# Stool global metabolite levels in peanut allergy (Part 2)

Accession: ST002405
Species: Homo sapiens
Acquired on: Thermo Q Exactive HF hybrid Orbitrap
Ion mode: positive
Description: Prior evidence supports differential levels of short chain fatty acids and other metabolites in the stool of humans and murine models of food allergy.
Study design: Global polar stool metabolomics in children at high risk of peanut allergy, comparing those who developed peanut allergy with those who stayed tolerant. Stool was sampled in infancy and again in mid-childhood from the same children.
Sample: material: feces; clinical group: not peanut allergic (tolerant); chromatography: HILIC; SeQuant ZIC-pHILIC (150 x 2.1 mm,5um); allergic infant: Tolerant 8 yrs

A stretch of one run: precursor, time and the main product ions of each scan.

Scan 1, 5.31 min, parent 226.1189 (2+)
68.0504 (5), 82.0659 (4), 83.0610 (14), 85.1725 (4), 93.0454 (9), 95.0611 (10), 97.0293 (7), 109.0765 (17), 110.0717 (100), 152.0704 (8), 155.0711 (5), 156.0769 (73), 173.0811 (11), 180.0660 (24), 180.1140 (28), 191.0922 (5), 208.1113 (9), 226.1210 (99)

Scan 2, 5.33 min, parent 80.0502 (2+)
53.0394 (1), 80.0502 (100)

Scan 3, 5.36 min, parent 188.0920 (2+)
58.9960 (10), 80.0502 (14), 82.0656 (9), 84.0452 (15), 86.0609 (5), 96.0447 (8), 98.0606 (10), 111.0446 (4), 114.0374 (5), 114.0553 (5), 118.0652 (4), 128.0706 (20), 142.0322 (71), 142.0866 (33), 146.0604 (15), 152.0701 (4), 170.0813 (41), 188.0919 (100)

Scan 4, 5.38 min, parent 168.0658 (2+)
67.0550 (5), 94.0658 (12), 108.0449 (6), 122.0604 (31), 150.0551 (100), 168.0656 (58)

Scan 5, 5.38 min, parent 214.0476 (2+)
54.1189 (6), 64.4068 (8), 69.0343 (6), 77.9319 (7), 85.0269 (7), 89.3848 (6), 96.2129 (6), 121.7701 (8), 122.0601 (7), 125.0229 (7), 150.0911 (10), 163.0089 (6), 168.0661 (22), 168.1026 (12), 178.0861 (10), 182.0327 (6), 196.0968 (38), 214.0501 (100)

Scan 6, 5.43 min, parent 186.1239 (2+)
55.0552 (3), 68.0503 (6), 84.0452 (3), 84.0815 (3), 112.0761 (31), 114.0665 (4), 140.0708 (100), 140.1066 (7), 186.1249 (54)

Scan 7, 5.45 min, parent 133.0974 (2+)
55.0552 (100), 71.9672 (17), 72.0817 (75), 73.0657 (78), 78.3539 (21), 78.3724 (16), 81.8739 (21), 81.8798 (17), 85.6369 (41), 85.6426 (19), 93.9914 (20), 98.0606 (24), 103.6234 (17), 105.0010 (17), 105.0705 (72), 114.8251 (18), 115.0872 (74), 133.1013 (30)

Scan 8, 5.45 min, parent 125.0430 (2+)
78.0350 (1), 79.0378 (3), 80.0502 (3), 81.0535 (12), 81.4869 (1), 83.0612 (5), 84.0452 (2), 96.0450 (2), 97.0484 (7), 107.0606 (1), 125.0432 (100)

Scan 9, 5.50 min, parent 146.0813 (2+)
91.0549 (9), 118.0656 (6), 128.0497 (100), 128.0710 (4), 129.0450 (8)

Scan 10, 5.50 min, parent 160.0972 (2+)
70.0660 (8), 72.0816 (5), 77.9347 (3), 84.0451 (9), 86.0607 (44), 96.0814 (8), 98.0605 (20), 100.0762 (10), 104.0712 (3), 112.0763 (3), 114.0917 (86), 114.1280 (29), 129.0786 (3), 130.0864 (30), 142.0864 (27), 160.0973 (100)

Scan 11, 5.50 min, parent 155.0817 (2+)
68.0502 (4), 83.0610 (5), 95.0610 (67), 109.0763 (11), 120.0445 (5), 137.0711 (100), 155.0816 (75)

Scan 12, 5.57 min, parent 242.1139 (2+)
56.0503 (1), 70.0659 (3), 71.0496 (1), 74.0610 (1), 85.2688 (1), 94.0658 (1), 97.0765 (3), 107.8789 (1), 126.0661 (1), 150.0549 (5), 166.0978 (23), 178.0977 (1), 184.4776 (1), 196.1095 (6), 212.1034 (12), 224.0883 (4), 224.1278 (5), 242.1146 (100)

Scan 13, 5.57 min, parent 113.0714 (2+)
68.0503 (11), 95.0610 (100), 113.0714 (68)

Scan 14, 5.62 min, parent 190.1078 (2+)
58.0660 (6), 69.0707 (6), 70.0659 (8), 72.0815 (4), 84.0814 (6), 85.0654 (3), 86.0971 (5), 102.0918 (4), 116.0709 (3), 126.1281 (20), 144.1023 (18), 144.1384 (100), 148.0972 (4), 172.0971 (12), 172.1331 (10), 190.1087 (13)

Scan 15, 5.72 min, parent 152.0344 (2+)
50.0160 (1), 51.0238 (4), 73.0656 (2), 78.0345 (19), 79.0548 (1), 89.0602 (1), 96.0451 (1), 106.0655 (1), 107.0494 (1), 109.0525 (2), 110.0604 (1), 124.0758 (2), 134.0238 (1), 134.0601 (5), 135.1017 (1), 152.0343 (100), 170.0448 (8)

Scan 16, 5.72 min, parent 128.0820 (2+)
55.0188 (3), 58.0660 (80), 72.0450 (9), 82.0658 (23), 86.0607 (12), 100.0761 (5), 100.0874 (23), 128.0821 (100)

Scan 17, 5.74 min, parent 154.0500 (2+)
65.0395 (1), 67.0425 (1), 78.0346 (1), 78.5813 (1), 80.0502 (2), 82.0658 (1), 95.0608 (2), 96.0449 (2), 108.0449 (5), 108.0813 (1), 110.0604 (6), 126.0551 (9), 136.0395 (1), 136.0752 (2), 140.0342 (1), 154.0499 (100)

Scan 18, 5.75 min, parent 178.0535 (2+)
60.0452 (4), 72.0451 (4), 74.0607 (4), 85.0528 (4), 88.0763 (6), 98.0605 (8), 100.0761 (4), 130.0863 (9), 132.0842 (3), 133.0319 (12), 136.0969 (7), 142.0865 (4), 160.0969 (100)

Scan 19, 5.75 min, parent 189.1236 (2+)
55.0551 (13), 72.0815 (100), 84.0452 (7), 85.0487 (5), 86.0971 (17), 97.0847 (4), 143.0897 (4), 171.0848 (43), 189.1236 (9)

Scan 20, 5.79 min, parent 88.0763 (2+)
53.0396 (11), 70.0659 (100), 71.0500 (13), 78.4352 (3), 88.0764 (82)

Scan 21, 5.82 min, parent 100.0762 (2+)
55.0187 (3), 55.0552 (2), 56.0504 (12), 58.0660 (1), 72.0454 (1), 72.0817 (2), 75.3099 (1), 78.5363 (1), 78.5636 (1), 78.6218 (1), 82.0656 (5), 82.1516 (1), 82.1881 (1), 82.2060 (1), 83.0864 (2), 85.9633 (1), 100.0763 (100), 107.8790 (1)

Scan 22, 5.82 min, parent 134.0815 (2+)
56.0505 (17), 57.0345 (5), 60.0453 (16), 74.0608 (51), 75.2211 (5), 78.0347 (6), 78.7507 (5), 82.1781 (5), 85.8215 (6), 85.8281 (5), 92.0712 (100), 94.1849 (5), 96.2196 (5), 116.0710 (87), 131.1832 (6), 134.0811 (9), 152.0343 (7), 153.0240 (6)

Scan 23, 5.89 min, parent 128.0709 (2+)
55.0187 (4), 55.0551 (5), 58.0660 (92), 69.0342 (21), 72.0452 (22), 74.0612 (3), 78.0544 (3), 78.1732 (3), 81.5535 (3), 82.0658 (61), 85.4006 (3), 86.0607 (74), 100.0761 (14), 100.0874 (25), 110.0602 (5), 121.7747 (3), 128.0708 (100)

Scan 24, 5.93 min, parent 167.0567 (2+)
55.0299 (5), 69.0708 (1), 82.0407 (5), 91.0547 (1), 93.0708 (2), 107.0862 (1), 107.8626 (1), 110.0353 (32), 121.0763 (1), 122.0607 (3), 128.0460 (1), 140.0345 (7), 149.0719 (1), 149.1332 (1), 150.0552 (3), 167.0570 (100)

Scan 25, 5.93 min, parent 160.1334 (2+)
56.0503 (4), 100.0762 (100), 114.0917 (7), 114.1280 (6), 160.1332 (16)

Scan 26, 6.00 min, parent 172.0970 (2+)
69.0581 (4), 83.0736 (9), 84.0814 (8), 114.0666 (5), 126.0916 (100), 154.0866 (3), 172.0969 (62)

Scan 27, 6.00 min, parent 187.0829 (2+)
99.0559 (13), 115.0506 (100), 144.0769 (51), 169.0495 (5), 169.0977 (5), 170.0561 (11)

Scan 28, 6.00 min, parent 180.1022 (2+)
79.0549 (4), 94.0655 (9), 105.0702 (3), 112.0395 (3), 119.0734 (15), 120.0812 (9), 121.0890 (7), 134.0966 (100), 162.0894 (6), 180.1019 (87)

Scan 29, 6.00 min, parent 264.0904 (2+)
85.0113 (5), 99.0271 (4), 126.0375 (26), 155.0401 (18), 157.0556 (6), 168.0476 (5), 170.0634 (5), 182.0640 (4), 184.0428 (8), 186.0585 (71), 200.0739 (7), 200.1288 (4), 216.0695 (7), 228.0691 (28), 228.1221 (4), 246.0796 (37), 246.1335 (12), 264.0904 (100)

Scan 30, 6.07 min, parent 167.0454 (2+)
55.0300 (3), 66.0348 (2), 78.0346 (8), 82.0406 (2), 94.0293 (18), 104.0136 (11), 110.0353 (16), 121.0402 (2), 122.0240 (5), 140.0343 (58), 167.0452 (100)

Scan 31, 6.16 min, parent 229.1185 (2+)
70.0659 (5), 92.0501 (3), 115.0547 (24), 121.0765 (4), 133.0759 (6), 142.0654 (7), 147.0918 (3), 151.0871 (3), 159.0770 (4), 168.0679 (6), 175.0866 (5), 182.0842 (4), 183.0920 (100), 193.0978 (13), 211.1080 (32), 212.0380 (5), 229.1193 (72)

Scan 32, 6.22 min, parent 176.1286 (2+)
56.0504 (5), 70.0659 (6), 74.0608 (7), 87.0446 (4), 88.0765 (4), 112.1127 (4), 116.0705 (7), 130.0654 (8), 130.0870 (4), 130.1229 (100), 134.0814 (10), 158.0812 (14), 176.1283 (35)

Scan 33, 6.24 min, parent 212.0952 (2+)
58.0660 (5), 72.0815 (4), 85.0291 (6), 88.0763 (2), 90.0920 (3), 95.0611 (2), 96.0687 (2), 103.0395 (9), 109.0765 (5), 110.0716 (5), 123.0113 (3), 146.0602 (2), 156.0768 (3), 166.0991 (2), 176.0705 (4), 194.0798 (4), 195.0871 (1), 212.0948 (100)

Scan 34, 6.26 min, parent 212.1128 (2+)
58.0660 (54), 72.0815 (53), 83.0609 (15), 85.0291 (73), 88.0762 (14), 90.0920 (29), 95.0608 (15), 96.0686 (26), 103.0395 (100), 109.0764 (50), 110.0716 (71), 123.0111 (36), 146.0597 (18), 156.0763 (36), 166.0990 (36), 176.0708 (42), 194.0795 (43), 195.0855 (19)

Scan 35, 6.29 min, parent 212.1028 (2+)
58.0659 (43), 72.0815 (37), 85.0291 (72), 90.0919 (25), 95.0607 (19), 96.0689 (20), 103.0394 (100), 109.0765 (54), 110.0716 (80), 117.0550 (12), 123.0112 (27), 146.0597 (17), 156.0768 (43), 166.0989 (33), 168.1125 (13), 176.0706 (46), 194.0788 (42), 195.0871 (16)

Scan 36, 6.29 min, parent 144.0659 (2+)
70.0658 (12), 98.0605 (100), 99.0683 (3), 115.0505 (61), 126.0550 (3), 144.0656 (94)

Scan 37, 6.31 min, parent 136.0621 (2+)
92.0251 (1), 94.0406 (1), 108.0450 (1), 119.0354 (10), 136.0620 (100)

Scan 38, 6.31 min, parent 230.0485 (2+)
58.9958 (16), 65.0395 (3), 70.0660 (3), 86.0606 (3), 98.0610 (6), 100.0221 (4), 115.0214 (5), 116.0581 (3), 126.0551 (15), 138.0553 (7), 140.0708 (5), 182.0818 (4), 184.0429 (53), 184.0949 (15), 194.0815 (8), 212.0916 (8), 212.1115 (2), 230.0481 (100)

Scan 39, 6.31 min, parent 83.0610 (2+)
55.0552 (15), 58.9290 (11), 64.4070 (11), 71.5990 (11), 74.5472 (10), 74.6790 (12), 77.9618 (15), 78.0284 (10), 81.4342 (10), 81.4657 (12), 83.0610 (100), 85.2114 (18), 85.2169 (13), 86.3521 (10), 89.1489 (10), 89.2221 (10), 93.5216 (10), 96.2117 (12)

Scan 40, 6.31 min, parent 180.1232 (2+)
70.0661 (3), 79.0551 (4), 88.0762 (4), 105.0701 (4), 112.0396 (3), 118.0866 (9), 119.0732 (17), 134.0965 (100), 162.1129 (6), 180.1229 (67)

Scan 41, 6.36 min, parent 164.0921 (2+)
56.0503 (15), 74.0608 (40), 75.0269 (10), 88.0762 (5), 100.0249 (15), 100.0761 (7), 118.0863 (9), 120.0808 (6), 136.0969 (45), 146.0812 (100), 164.0924 (17)

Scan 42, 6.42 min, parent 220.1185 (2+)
67.0551 (3), 70.0298 (3), 72.0451 (2), 85.0656 (3), 90.0556 (35), 95.0497 (2), 98.0245 (3), 103.0758 (3), 116.0346 (6), 119.0359 (2), 124.0760 (3), 142.0867 (2), 148.0619 (12), 160.0621 (5), 174.1126 (2), 184.0968 (10), 202.1076 (26), 220.1190 (100)

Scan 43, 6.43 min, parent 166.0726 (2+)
55.0299 (1), 69.0455 (1), 79.0299 (1), 96.0560 (1), 107.0244 (1), 110.0715 (1), 120.0810 (1), 124.0509 (6), 142.0610 (1), 148.0753 (1), 149.0460 (14), 151.0625 (1), 166.0726 (100)

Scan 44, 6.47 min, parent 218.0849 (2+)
55.0551 (3), 73.0114 (11), 78.0723 (1), 82.0659 (15), 89.3892 (1), 98.0603 (1), 128.0708 (7), 138.0912 (1), 154.0864 (1), 158.0808 (1), 170.0811 (1), 172.0791 (9), 172.0966 (2), 172.1325 (2), 182.0807 (2), 200.0730 (2), 200.0918 (7), 218.0842 (100)

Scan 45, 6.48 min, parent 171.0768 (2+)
55.0551 (2), 58.0660 (10), 72.0450 (5), 84.0448 (2), 89.0712 (4), 95.0608 (6), 96.0687 (26), 97.0763 (8), 107.8705 (2), 111.0553 (2), 125.0709 (30), 125.1074 (9), 126.0914 (1), 153.0538 (2), 153.0660 (5), 153.1029 (2), 154.1226 (1), 171.0762 (100)

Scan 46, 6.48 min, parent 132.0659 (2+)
69.1962 (4), 77.9299 (4), 78.6768 (5), 78.6839 (4), 82.0947 (4), 85.8022 (5), 85.9723 (5), 86.0608 (8), 86.0972 (22), 86.3518 (6), 90.0556 (100), 96.2097 (6), 98.8871 (5), 107.8646 (5), 109.4632 (5), 114.0638 (7), 138.5461 (4), 152.6892 (5)

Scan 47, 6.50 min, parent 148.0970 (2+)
57.0709 (4), 67.0550 (27), 69.0709 (12), 71.0499 (3), 77.9348 (3), 78.5532 (5), 83.0499 (5), 85.0654 (24), 85.8842 (4), 86.0608 (23), 86.0659 (3), 95.0495 (16), 100.0765 (8), 112.0763 (3), 113.0601 (63), 130.0865 (56), 131.0705 (100), 148.0968 (35)

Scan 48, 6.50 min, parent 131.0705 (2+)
57.0708 (8), 58.9287 (5), 67.0550 (84), 69.0708 (39), 71.0500 (10), 77.9333 (9), 77.9711 (7), 77.9881 (5), 83.0500 (18), 85.0656 (46), 85.1148 (5), 85.1825 (5), 85.2255 (5), 95.0497 (44), 107.8659 (7), 113.0601 (100), 121.7678 (5), 131.0714 (92)

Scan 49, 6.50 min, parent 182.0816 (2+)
75.2492 (2), 78.5939 (2), 82.0866 (2), 82.1269 (2), 85.8607 (2), 94.0657 (4), 96.2147 (1), 103.0396 (2), 108.0447 (1), 110.0602 (5), 122.0602 (9), 124.0394 (5), 136.0756 (9), 140.0378 (2), 152.7946 (1), 154.0860 (2), 164.0703 (19), 182.0812 (100)

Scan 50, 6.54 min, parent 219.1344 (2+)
55.0552 (5), 56.0504 (20), 57.0344 (5), 72.0814 (32), 74.0608 (100), 75.9985 (4), 77.9385 (3), 79.3397 (4), 82.0657 (3), 107.8698 (3), 117.0549 (4), 118.0865 (22), 173.1283 (27), 201.1239 (11), 219.1340 (44)

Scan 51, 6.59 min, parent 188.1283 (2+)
60.0453 (5), 70.0659 (23), 81.0342 (8), 84.0452 (7), 84.0815 (4), 110.0604 (7), 111.0447 (5), 112.0761 (7), 116.0708 (7), 124.0760 (8), 129.0550 (8), 140.0709 (8), 142.0866 (6), 142.1229 (18), 152.0708 (13), 170.0813 (31), 170.1160 (6), 188.1282 (100)

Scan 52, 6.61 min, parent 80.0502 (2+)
53.0394 (1), 80.0502 (100)

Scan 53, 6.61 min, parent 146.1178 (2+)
55.0552 (5), 56.0504 (7), 72.0816 (7), 74.0607 (4), 82.0659 (16), 84.0451 (20), 84.0815 (23), 85.0893 (7), 86.0608 (18), 98.0604 (3), 100.0762 (81), 100.1126 (100), 110.0605 (6), 128.0707 (9), 146.1175 (53)

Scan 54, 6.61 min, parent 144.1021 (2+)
55.0551 (7), 56.0504 (5), 70.0658 (4), 81.0703 (6), 98.0606 (31), 98.0970 (100), 144.1020 (49)

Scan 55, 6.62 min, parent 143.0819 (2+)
77.9390 (3), 78.5549 (3), 78.5609 (3), 78.5849 (3), 81.0455 (86), 82.0531 (5), 82.0893 (3), 95.0610 (55), 125.0713 (65), 143.0818 (100)

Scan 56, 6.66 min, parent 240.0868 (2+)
67.0551 (2), 94.0657 (7), 106.0658 (2), 107.0496 (1), 110.0603 (2), 114.0667 (1), 122.0602 (4), 123.0681 (19), 138.0548 (3), 148.0758 (3), 150.0551 (18), 166.0864 (2), 176.0703 (3), 194.0814 (25), 194.1165 (1), 204.0651 (2), 222.0757 (4), 240.0867 (100)

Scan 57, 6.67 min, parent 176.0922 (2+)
55.0551 (9), 70.0659 (3), 72.0816 (5), 112.1125 (20), 130.0871 (5), 130.1229 (100), 158.0813 (7), 158.1178 (5), 176.0918 (6)

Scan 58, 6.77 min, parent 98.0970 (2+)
55.0551 (25), 56.0504 (22), 71.6665 (1), 74.5936 (1), 77.8464 (2), 77.9227 (2), 77.9474 (2), 77.9610 (2), 77.9823 (2), 78.0419 (1), 79.0548 (2), 81.0706 (20), 81.3671 (1), 81.4643 (2), 85.2948 (1), 93.5945 (1), 96.2194 (2), 98.0970 (100)

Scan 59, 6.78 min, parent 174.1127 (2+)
59.0501 (2), 68.0503 (5), 70.0659 (26), 86.0606 (14), 87.0448 (2), 96.0452 (4), 102.0555 (2), 110.0604 (2), 110.0970 (17), 114.0553 (11), 128.0709 (17), 128.1073 (44), 132.0660 (9), 138.0550 (5), 156.0115 (3), 156.0656 (26), 156.1021 (46), 174.1127 (100)

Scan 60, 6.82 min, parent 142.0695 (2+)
95.0611 (5), 96.0640 (22), 97.0720 (15), 98.0796 (1), 124.0591 (2), 142.0699 (100)

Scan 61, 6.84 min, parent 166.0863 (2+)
55.0300 (5), 67.0299 (3), 69.0456 (7), 79.0298 (6), 94.0406 (5), 96.0562 (5), 103.0547 (17), 107.0243 (8), 120.0810 (100), 124.0507 (37), 131.0494 (3), 142.0609 (6), 149.0237 (4), 149.0459 (72)

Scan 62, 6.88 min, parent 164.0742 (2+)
60.0452 (14), 61.0115 (28), 69.0342 (7), 70.0659 (91), 86.0607 (10), 87.0269 (7), 88.0400 (8), 100.0248 (11), 104.0712 (12), 116.0709 (38), 118.0688 (94), 122.0814 (20), 133.0319 (100), 146.0812 (49), 164.0738 (72)

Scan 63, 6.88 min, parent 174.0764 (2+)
59.0500 (8), 68.0502 (4), 70.0659 (52), 82.0659 (8), 84.0451 (8), 86.0611 (3), 110.0968 (39), 114.0551 (3), 128.0709 (10), 128.1072 (100), 156.0656 (28), 156.1020 (50), 174.0773 (13)

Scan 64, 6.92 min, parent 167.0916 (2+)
57.0344 (83), 75.0449 (87), 82.1443 (3), 87.0447 (10), 93.0553 (38), 93.0703 (15), 101.0605 (6), 104.0581 (14), 119.0707 (9), 120.0812 (13), 121.0846 (100), 121.1001 (14), 122.0606 (4), 131.0705 (8), 149.0811 (7), 149.0956 (3), 150.0500 (8), 167.0910 (23)

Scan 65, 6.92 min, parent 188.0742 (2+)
55.0551 (13), 60.0452 (12), 70.0659 (69), 82.0658 (5), 83.0499 (7), 85.0114 (9), 100.0762 (4), 108.0814 (7), 110.0607 (6), 116.0709 (16), 128.0705 (8), 142.0686 (100), 142.0864 (16), 142.1226 (30), 146.0815 (10), 170.0814 (16), 170.1175 (7), 188.0740 (83)

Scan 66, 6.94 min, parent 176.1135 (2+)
111.0815 (17), 129.1049 (100), 130.0864 (3), 130.1228 (7), 158.0802 (6), 176.1137 (8)

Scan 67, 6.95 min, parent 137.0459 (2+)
55.0299 (2), 67.0299 (1), 82.0406 (1), 94.0405 (4), 110.0353 (8), 119.0355 (7), 137.0459 (100)

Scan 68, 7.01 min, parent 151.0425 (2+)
69.0343 (53), 71.0500 (5), 87.0447 (86), 97.0653 (3), 105.0374 (18), 133.0320 (100), 151.0416 (4)

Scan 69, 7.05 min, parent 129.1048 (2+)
78.1257 (1), 98.0782 (4), 100.0940 (6), 101.0699 (4), 111.0815 (34), 129.1048 (100)

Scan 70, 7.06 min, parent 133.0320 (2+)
61.0117 (6), 69.0343 (100), 87.0271 (7), 105.0374 (19), 133.0319 (29)

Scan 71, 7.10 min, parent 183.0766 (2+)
65.0394 (4), 68.0503 (4), 81.0340 (4), 92.0498 (5), 94.0656 (12), 95.0500 (8), 95.0609 (15), 110.0717 (5), 119.0607 (8), 120.0683 (5), 123.0445 (7), 137.0597 (3), 137.0707 (21), 140.0708 (12), 165.0661 (100), 183.0765 (46)

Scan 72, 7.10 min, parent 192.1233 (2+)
74.0608 (1), 81.7192 (1), 82.0657 (2), 86.3513 (1), 100.0765 (1), 107.8654 (1), 112.0759 (2), 114.0916 (2), 128.0535 (1), 130.0864 (3), 146.0623 (4), 146.1183 (2), 150.0766 (4), 156.1020 (2), 174.0574 (4), 174.0749 (2), 174.1128 (11), 192.1231 (100)

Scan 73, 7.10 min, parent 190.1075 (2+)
69.0707 (4), 70.0659 (10), 77.8815 (4), 77.9337 (4), 81.0344 (4), 86.0608 (5), 95.0610 (4), 96.2161 (4), 98.0605 (4), 98.0975 (5), 112.0761 (10), 116.0713 (10), 130.0866 (9), 144.0642 (3), 144.1021 (100), 154.0866 (12), 172.0969 (35), 190.1081 (98)

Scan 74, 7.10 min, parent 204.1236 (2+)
56.0504 (4), 57.0709 (2), 67.0551 (8), 71.0498 (2), 74.0608 (15), 75.2599 (2), 78.6418 (2), 82.0984 (2), 82.1774 (2), 85.0652 (11), 126.0550 (3), 140.1071 (25), 144.0660 (2), 158.1184 (7), 168.0665 (2), 186.0769 (5), 186.1127 (6), 204.1232 (100)
